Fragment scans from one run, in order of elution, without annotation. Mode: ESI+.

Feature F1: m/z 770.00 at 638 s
       M/Z          I
=====================
  147.1153          7
  157.1228         11
  161.1307          6
  173.1322          7
  248.0653          7
  255.2075         10
  283.2399         18
  327.2062         33
  328.2104          8
  335.2610          7
  533.2500         10
  550.2711        100
  551.2733         37
  552.2776         10
  592.2703         10
  593.2749         16
  594.2794         11
  684.6489          7

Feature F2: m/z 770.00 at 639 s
       M/Z          I
=====================
  107.0859          8
  135.1170          9
  147.1176         11
  157.1226          9
  201.1650          9
  255.2088         18
  283.2399         25
  283.2655         11
  327.2076         41
  328.2115         12
  533.2542         21
  534.2576          9
  550.2723        100
  551.2762         40
  592.2692         10
  593.2720         29
  594.2747         11
  682.6439         12

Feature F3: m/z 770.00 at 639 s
       M/Z          I
=====================
  133.1010         19
  149.1312         15
  175.1475         13
  255.2101         12
  283.2375         27
  283.2612         12
  309.2801         12
  327.2093         61
  533.2551         25
  550.2717        100
  551.2741         43
  552.2735         15
  564.2892         19
  592.2722         18
  593.2770         37
  594.2786         17
  682.6362         15
  696.5468         14

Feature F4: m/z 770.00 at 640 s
       M/Z          I
=====================
  133.1014         17
  145.1015         26
  185.1282         17
  187.1483         27
  199.1489         22
  283.2390         23
  283.2642         22
  313.2734         17
  327.2093         71
  328.2115         16
  533.2511         42
  550.2733        100
  551.2747         35
  592.2660         37
  593.2761         68
  594.2802         22
  682.6317         17
  684.6475         19

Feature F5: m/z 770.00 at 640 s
       M/Z          I
=====================
   95.0862         19
  135.1175         22
  161.1331         19
  175.1496         21
  283.2658         39
  327.2072        100
  328.2104         24
  533.2524         51
  534.2563         26
  550.2681         62
  551.2750         31
  564.2855         26
  593.2746         67
  594.2714         28
  682.6301         35
  683.6346         21
  684.6474         23
  696.5361         22

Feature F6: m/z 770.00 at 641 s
       M/Z          I
=====================
  109.1028         21
  119.0869         21
  133.1005         23
  135.1173         28
  145.1014         23
  175.1491         22
  187.1507         20
  262.2520         20
  283.2651         31
  290.1790         23
  327.2050        100
  533.2563         68
  550.2747         93
  551.2717         28
  564.2859         35
  592.2678         35
  593.2740         89
  594.2814         44

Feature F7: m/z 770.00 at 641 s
       M/Z          I
=====================
  107.0844         22
  119.0866         35
  135.1172         30
  147.1198         22
  159.1161         23
  255.2094         21
  283.2368         31
  327.2060        100
  328.2074         23
  533.2522         81
  534.2541         31
  550.2713         88
  551.2762         28
  564.2922         24
  592.2626         35
  593.2751        100
  594.2800         31
  682.6302         33

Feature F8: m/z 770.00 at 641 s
       M/Z          I
=====================
  119.0852         43
  133.1022         29
  135.1176         30
  145.1040         25
  147.1174         40
  159.1161         26
  262.2552         26
  283.2556         43
  327.2077         98
  533.2560         89
  534.2604         39
  550.2728         42
  564.2859         35
  592.2652         44
  593.2775        100
  594.2717         42
  682.6343         38
  696.5397         26

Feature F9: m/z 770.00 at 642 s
       M/Z          I
=====================
  119.0858         19
  145.1016         18
  147.1164         28
  159.1173         21
  161.1332         20
  173.1325         20
  283.2634         22
  327.2073         74
  533.2532         47
  534.2541         26
  550.2712         45
  551.2738         20
  564.2854         22
  592.2711         30
  593.2728        100
  594.2794         25
  682.6353         24
  684.6501         19

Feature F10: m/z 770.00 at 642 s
       M/Z          I
=====================
  121.1018         22
  135.1152         21
  145.1027         23
  147.1194         25
  149.1346         20
  159.1155         21
  161.1328         26
  173.1322         30
  187.1485         35
  199.1501         28
  327.2074         53
  533.2568         65
  534.2552         28
  550.2747         52
  592.2628         20
  593.2761        100
  594.2778         49
  682.6333         30

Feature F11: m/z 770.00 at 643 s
       M/Z          I
=====================
  107.0859         21
  135.1172         23
  157.1016         17
  159.1158         28
  161.1333         18
  213.1666         18
  241.1982         20
  283.2655         26
  313.2705         19
  327.2043         55
  533.2547         65
  534.2557         19
  550.2745         45
  564.2892         26
  592.2753         21
  593.2766        100
  594.2778         35
  682.6386         29

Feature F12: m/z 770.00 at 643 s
       M/Z          I
=====================
  107.0861         18
  119.0859         19
  121.1020         22
  133.1006         18
  145.1032         21
  159.1172         23
  161.1357         21
  187.1510         24
  283.2628         29
  313.2783         18
  327.2077         81
  533.2578         49
  534.2621         29
  550.2684         38
  592.2642         28
  593.2774        100
  594.2791         51
  682.6431         20

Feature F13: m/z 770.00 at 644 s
       M/Z          I
=====================
  133.0992         19
  147.1163         24
  149.1314         24
  173.1361         21
  197.1343         19
  283.2504         21
  310.1464         21
  327.2070        100
  328.2092         23
  533.2570         89
  534.2632         33
  550.2678         54
  551.2813         24
  592.2732         34
  593.2821         68
  594.2756         49
  682.6270         23
  710.6674         20

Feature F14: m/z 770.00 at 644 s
       M/Z          I
=====================
  107.0832         20
  109.0999         24
  119.0882         18
  147.1180         21
  173.1331         13
  199.1507         22
  313.2757         14
  327.1987         23
  327.2112         36
  328.2047         14
  533.2561         58
  534.2638         20
  550.2715         34
  592.2771         19
  593.2762        100
  594.2818         33
  682.6358         31
  684.6467         19

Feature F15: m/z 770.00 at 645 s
       M/Z          I
=====================
  121.1019         27
  135.1162         40
  145.1008         36
  149.1302         24
  159.1165         25
  173.1340         29
  199.1474         33
  283.2670         28
  327.2079         86
  328.2141         24
  335.2623         25
  533.2561         92
  550.2708         42
  592.2698         37
  593.2808        100
  594.2790         62
  682.6340         46
  683.6336         26

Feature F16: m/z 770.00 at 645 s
       M/Z          I
=====================
  109.1003         26
  119.0855         25
  133.1023         24
  147.1181         19
  149.1330         26
  161.1356         31
  173.1325         28
  283.2628         28
  327.2042         83
  533.2528         75
  534.2590         33
  550.2756         38
  564.2877         20
  592.2754         24
  593.2765        100
  594.2787         41
  663.4543         22
  682.6366         27

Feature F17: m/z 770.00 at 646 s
       M/Z          I
=====================
  119.0847         23
  147.1160         22
  149.1311         22
  159.1181         34
  161.1365         23
  171.1172         22
  199.1504         25
  283.2638         41
  313.2711         30
  327.2072         84
  328.2093         24
  533.2519         51
  534.2610         26
  550.2711         22
  564.2791         27
  593.2757        100
  594.2803         32
  682.6356         21

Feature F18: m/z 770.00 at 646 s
       M/Z          I
=====================
  121.1025         23
  133.1015         36
  145.1000         16
  147.1164         17
  161.1356         34
  163.1462         16
  175.1466         19
  187.1467         16
  283.2629         27
  327.2053         47
  533.2513         48
  550.2736         19
  564.2887         21
  592.2639         29
  593.2733        100
  594.2820         33
  595.4700         17
  663.4565         20

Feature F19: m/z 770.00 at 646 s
       M/Z          I
=====================
  105.0704         21
  133.1004         25
  145.1014         21
  147.1180         21
  159.1151         25
  161.1340         22
  175.1498         30
  283.2645         31
  327.2088         48
  495.2650         23
  533.2593         42
  550.2731         26
  564.2861         27
  593.2718        100
  594.2776         30
  663.4554         29
  682.6321         35
  683.6327         20

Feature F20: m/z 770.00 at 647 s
       M/Z          I
=====================
  107.0860         30
  121.1019         31
  135.1152         28
  145.1013         36
  147.1174         23
  159.1165         31
  161.1346         31
  173.1315         37
  327.2061         67
  533.2559         70
  534.2590         31
  550.2682         57
  551.3261         32
  564.2887         33
  593.2756        100
  594.2809         50
  607.3917         26
  663.4586         24

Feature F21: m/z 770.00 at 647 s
       M/Z          I
=====================
  121.1016         25
  135.1178         17
  147.1190         29
  159.1207         28
  283.2646         26
  290.1678         17
  327.2094         45
  328.2129         20
  337.2890         18
  533.2546         61
  534.2562         19
  550.2665         31
  564.2826         33
  592.2681         28
  593.2744        100
  594.2791         44
  663.4638         21
  682.6394         30

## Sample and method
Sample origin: Sceletium
Sample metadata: material: leaf; method: UPLC BEH C18, Synapt G2 qToF, ESI positive, MSE; extract: methanol
Title: Sceletium Molecular Networking - All Data
Accession: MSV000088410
